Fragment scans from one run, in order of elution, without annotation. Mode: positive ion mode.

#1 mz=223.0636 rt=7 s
209.0135 1000
91.0582 293
205.1837 257
132.8272 254
100.8563 214
76.9484 210

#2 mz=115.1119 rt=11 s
91.0576 1000
90.9484 126
108.9589 111
96.9959 105
81.0009 83
95.0166 79
64.8979 66
90.9526 64
83.9451 57

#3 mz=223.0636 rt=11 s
209.0134 1000
56.9075 265
58.0525 234
59.0180 214

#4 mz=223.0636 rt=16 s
95.0412 1000
164.0901 956
184.9881 841
205.2121 833
126.8554 791
54.9902 700

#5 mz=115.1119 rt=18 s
91.0577 1000
90.9486 222
96.9960 199
81.0008 71
108.9589 71
103.0214 52
96.9927 48
109.1442 48
95.0167 48

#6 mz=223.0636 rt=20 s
209.0130 1000
179.8685 458
64.9418 427
162.0690 413

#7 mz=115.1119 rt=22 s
91.0582 1000
90.9485 326
108.9588 171
96.9957 170
81.0009 95
77.9582 55
54.9585 53

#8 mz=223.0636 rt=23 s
209.0134 1000
151.1778 250
175.9790 235
129.0138 232
68.9359 215

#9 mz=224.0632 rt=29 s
209.0127 1000
155.9758 884
212.2098 668
70.9815 664
99.8887 545
99.1378 528

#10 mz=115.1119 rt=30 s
91.0582 1000
90.9485 316
96.9960 227
95.0166 178
81.0009 89
108.9591 77
92.0578 65
87.0301 48

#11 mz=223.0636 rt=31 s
84.9605 1000
209.0124 567
60.9873 256
125.9891 237
209.0731 231

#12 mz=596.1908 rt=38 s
214.0564 1000
405.1233 107
215.0612 40

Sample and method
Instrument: Thermo Fusion
Sample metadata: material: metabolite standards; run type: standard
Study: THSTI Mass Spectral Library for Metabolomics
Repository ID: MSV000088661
